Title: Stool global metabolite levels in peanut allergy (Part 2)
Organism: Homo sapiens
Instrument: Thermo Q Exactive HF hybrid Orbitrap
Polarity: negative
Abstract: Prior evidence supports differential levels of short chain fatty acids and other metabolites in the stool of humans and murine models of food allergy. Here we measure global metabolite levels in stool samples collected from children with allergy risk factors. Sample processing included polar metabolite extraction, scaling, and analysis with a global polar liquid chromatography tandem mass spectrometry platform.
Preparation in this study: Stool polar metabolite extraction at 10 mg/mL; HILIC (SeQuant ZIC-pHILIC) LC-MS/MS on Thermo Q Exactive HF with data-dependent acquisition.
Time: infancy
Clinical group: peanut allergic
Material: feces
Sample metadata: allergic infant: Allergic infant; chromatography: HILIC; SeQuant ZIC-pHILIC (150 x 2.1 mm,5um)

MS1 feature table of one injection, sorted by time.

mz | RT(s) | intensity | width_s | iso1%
94.963 | 1041 | 4.3e4 | 6 | -
89.038 | 1043 | 5.3e4 | 17 | -
93.018 | 1043 | 3.9e4 | 33 | -
91.039 | 1045 | 5.3e4 | 43 | -
128.035 | 1045 | 3.9e4 | 14 | -
92.021 | 1047 | 5.3e4 | 20 | -
89.008 | 1049 | 5.0e4 | 18 | -
117.055 | 1050 | 5.0e4 | 10 | -
161.093 | 1050 | 4.2e4 | 25 | -
94.963 | 1052 | 4.6e4 | 32 | -
103.039 | 1052 | 3.9e4 | 18 | -
94.992 | 1054 | 5.1e4 | 26 | -
205.050 | 1055 | 5.6e4 | 22 | -
171.075 | 1056 | 5.7e4 | 22 | -
101.023 | 1056 | 5.2e4 | 10 | -
271.023 | 1056 | 4.5e4 | 28 | -
336.994 | 1056 | 4.2e4 | 29 | -
215.065 | 1057 | 5.1e4 | 27 | 10
95.979 | 1060 | 7.9e4 | 357 | -
96.976 | 1060 | 4.1e4 | 29 | -
117.055 | 1061 | 4.3e4 | 11 | -
122.967 | 1064 | 1.5e5 | 28 | -
105.935 | 1064 | 3.9e4 | 28 | -
89.008 | 1065 | 5.5e4 | 31 | -
103.039 | 1066 | 4.6e4 | 18 | -
117.055 | 1068 | 4.3e4 | 10 | -
101.023 | 1070 | 7.1e4 | 18 | -
94.992 | 1070 | 5.2e4 | 36 | -
129.055 | 1070 | 4.3e4 | 56 | -
122.967 | 1077 | 1.4e5 | 13 | -
89.038 | 1077 | 5.0e4 | 13 | -
103.039 | 1079 | 4.3e4 | 19 | -
89.008 | 1082 | 4.9e4 | 8 | -
94.963 | 1083 | 3.9e4 | 12 | -
116.928 | 1091 | 1.5e5 | 51 | -
89.038 | 1091 | 5.3e4 | 12 | -
117.055 | 1091 | 4.9e4 | 22 | -
235.953 | 1091 | 4.7e4 | 191 | -
171.125 | 1092 | 1.1e5 | 24 | -
129.055 | 1092 | 4.0e4 | 10 | -
117.055 | 1096 | 4.7e4 | 19 | -
255.901 | 1097 | 7.1e4 | 68 | -
91.039 | 1099 | 4.9e4 | 28 | -
89.038 | 1103 | 5.4e4 | 18 | -
89.008 | 1104 | 5.2e4 | 13 | -
94.963 | 1104 | 4.4e4 | 23 | -
136.076 | 1105 | 8.3e4 | 69 | -
145.050 | 1108 | 4.1e4 | 44 | -
341.868 | 1109 | 4.3e4 | 52 | -
235.904 | 1111 | 6.6e4 | 73 | -
394.851 | 1112 | 7.6e4 | 64 | -
308.883 | 1112 | 5.3e4 | 57 | -
131.082 | 1112 | 4.3e4 | 13 | -
334.896 | 1112 | 4.2e4 | 75 | -
361.865 | 1112 | 4.0e4 | 13 | -
188.939 | 1113 | 2.6e5 | 188 | -
222.915 | 1113 | 2.6e5 | 77 | -
228.932 | 1113 | 1.5e5 | 86 | -
288.887 | 1113 | 1.2e5 | 68 | -
328.879 | 1113 | 9.4e4 | 75 | -
262.907 | 1113 | 7.9e4 | 77 | -
89.008 | 1114 | 5.3e4 | 11 | -
146.045 | 1116 | 1.5e5 | 6 | -
133.014 | 1116 | 1.5e5 | 5 | -
96.959 | 1116 | 1.2e5 | 9 | -
175.024 | 1116 | 1.2e5 | 5 | -
132.030 | 1116 | 6.3e4 | 8 | -
162.077 | 1116 | 4.3e4 | 9 | -
89.009 | 1118 | 4.6e4 | 5 | -
94.963 | 1118 | 4.3e4 | 6 | -
96.976 | 1119 | 3.9e4 | 10 | -
122.967 | 1121 | 1.8e5 | 73 | -
294.904 | 1121 | 7.9e4 | 73 | -
89.038 | 1121 | 5.1e4 | 9 | -
291.895 | 1121 | 4.7e4 | 68 | -
101.060 | 1123 | 7.1e4 | 95 | -
94.992 | 1123 | 5.2e4 | 36 | -
116.928 | 1124 | 9.3e4 | 14 | -
112.936 | 1126 | 1.9e5 | 12 | -
117.055 | 1127 | 4.6e4 | 37 | -
116.928 | 1134 | 9.9e4 | 28 | -
89.039 | 1134 | 5.6e4 | 6 | -
162.960 | 1137 | 1.5e5 | 187 | -
94.992 | 1137 | 6.5e4 | 30 | -
103.039 | 1137 | 4.3e4 | 29 | -
134.960 | 1141 | 1.8e5 | 253 | -
89.008 | 1141 | 5.5e4 | 24 | -
101.023 | 1142 | 6.6e4 | 104 | -
128.035 | 1142 | 3.9e4 | 12 | -
143.107 | 1150 | 1.6e5 | 199 | -
115.076 | 1150 | 1.0e5 | 130 | -
357.027 | 1151 | 5.3e4 | 43 | 6
151.039 | 1151 | 5.1e4 | 105 | -
234.169 | 1151 | 4.7e4 | 131 | -
145.065 | 1152 | 1.2e5 | 6 | -
92.021 | 1152 | 6.8e4 | 170 | -
117.019 | 1153 | 5.2e4 | 21 | -
115.039 | 1153 | 4.3e4 | 13 | -
93.018 | 1153 | 4.0e4 | 15 | -
251.062 | 1155 | 1.2e5 | 27 | -
145.050 | 1155 | 4.4e4 | 96 | -
145.130 | 1156 | 1.3e5 | 12 | 7
291.055 | 1156 | 7.4e4 | 32 | -
319.063 | 1156 | 7.2e4 | 24 | -
161.045 | 1156 | 7.2e4 | 130 | -
413.133 | 1156 | 5.2e4 | 23 | -
103.039 | 1156 | 4.7e4 | 10 | -
94.963 | 1156 | 4.5e4 | 11 | -
117.055 | 1157 | 5.1e4 | 19 | -
219.066 | 1158 | 2.1e5 | 24 | -
313.186 | 1158 | 1.3e5 | 21 | 12
230.075 | 1158 | 1.1e5 | 24 | -
166.054 | 1158 | 8.9e4 | 75 | -
89.008 | 1158 | 6.4e4 | 23 | -
146.095 | 1158 | 5.0e4 | 18 | -
105.935 | 1158 | 4.5e4 | 21 | -
453.126 | 1158 | 4.1e4 | 23 | -
419.150 | 1159 | 4.5e4 | 22 | -
153.112 | 1161 | 1.8e5 | 15 | -
199.170 | 1161 | 4.1e4 | 150 | -
254.982 | 1161 | 3.9e4 | 15 | -
103.039 | 1161 | 3.9e4 | 11 | -
91.039 | 1164 | 6.1e4 | 116 | -
166.054 | 1166 | 7.9e4 | 5 | -
117.019 | 1167 | 5.4e4 | 30 | -
115.039 | 1167 | 4.6e4 | 15 | -
111.019 | 1167 | 4.1e4 | 31 | -
285.038 | 1168 | 7.9e4 | 37 | -
171.139 | 1168 | 6.0e4 | 122 | -
164.071 | 1168 | 5.3e4 | 116 | -
129.055 | 1168 | 4.9e4 | 57 | -
128.034 | 1168 | 4.4e4 | 11 | -
94.963 | 1170 | 4.2e4 | 23 | -
117.055 | 1172 | 4.2e4 | 14 | -
96.976 | 1172 | 3.9e4 | 6 | -
351.010 | 1173 | 5.8e4 | 46 | -
129.055 | 1173 | 4.6e4 | 18 | 6
94.963 | 1174 | 4.7e4 | 19 | -
89.039 | 1176 | 6.1e4 | 18 | -
89.008 | 1178 | 5.7e4 | 6 | -
121.029 | 1182 | 1.6e5 | 269 | -
89.008 | 1185 | 5.6e4 | 17 | -
105.935 | 1185 | 4.1e4 | 39 | -
117.055 | 1188 | 4.6e4 | 10 | -
89.008 | 1190 | 5.8e4 | 16 | -
96.959 | 1190 | 4.5e4 | 104 | -
94.963 | 1190 | 4.1e4 | 17 | -
89.038 | 1191 | 4.4e4 | 13 | -
115.076 | 1192 | 8.2e4 | 6 | -
93.018 | 1192 | 4.0e4 | 24 | -
116.928 | 1193 | 1.3e5 | 33 | -
129.055 | 1193 | 4.6e4 | 15 | -
136.076 | 1193 | 4.6e4 | 14 | -
117.055 | 1193 | 3.9e4 | 9 | -
94.992 | 1195 | 7.3e4 | 25 | -
128.035 | 1195 | 4.2e4 | 28 | -
394.851 | 1197 | 5.7e4 | 28 | -
122.967 | 1198 | 1.6e5 | 72 | -
101.060 | 1200 | 7.0e4 | 82 | -
94.992 | 1202 | 8.4e4 | 6 | -
94.963 | 1202 | 4.2e4 | 13 | -
89.008 | 1203 | 5.5e4 | 9 | -
90.027 | 1207 | 9.2e4 | 327 | -
145.050 | 1207 | 4.1e4 | 96 | -
117.019 | 1209 | 5.4e4 | 45 | -
89.008 | 1210 | 6.0e4 | 18 | -
136.076 | 1210 | 5.0e4 | 48 | -
94.992 | 1211 | 8.2e4 | 8 | -
101.023 | 1211 | 5.6e4 | 26 | -
105.935 | 1212 | 5.0e4 | 21 | -
89.038 | 1214 | 5.6e4 | 14 | -
131.082 | 1215 | 9.0e4 | 13 | -
229.062 | 1217 | 4.7e4 | 25 | -
279.069 | 1217 | 4.7e4 | 31 | -
115.039 | 1217 | 3.9e4 | 27 | -
174.107 | 1219 | 1.7e5 | 22 | 1
235.079 | 1219 | 4.3e4 | 29 | -
131.082 | 1220 | 1.2e5 | 10 | -
80.011 | 1220 | 4.7e4 | 100 | -
117.055 | 1220 | 3.9e4 | 20 | -
195.086 | 1221 | 2.3e5 | 25 | 6
257.087 | 1222 | 5.1e4 | 25 | -
301.051 | 1222 | 5.1e4 | 26 | -
171.139 | 1222 | 4.7e4 | 71 | -
295.034 | 1222 | 4.3e4 | 27 | -
173.144 | 1225 | 4.0e4 | 17 | -
89.039 | 1227 | 6.2e4 | 38 | -
129.055 | 1227 | 4.7e4 | 39 | -
131.082 | 1231 | 7.7e4 | 11 | -
235.953 | 1231 | 4.8e4 | 250 | -
89.008 | 1234 | 5.6e4 | 9 | -
101.060 | 1235 | 6.0e4 | 32 | -
101.023 | 1240 | 5.6e4 | 47 | -
105.935 | 1240 | 3.9e4 | 28 | -
91.039 | 1242 | 5.5e4 | 28 | -
94.963 | 1244 | 4.7e4 | 15 | -
94.992 | 1245 | 1.0e5 | 34 | -
101.060 | 1245 | 6.5e4 | 81 | -
129.055 | 1246 | 5.0e4 | 24 | -
89.008 | 1247 | 5.7e4 | 11 | -
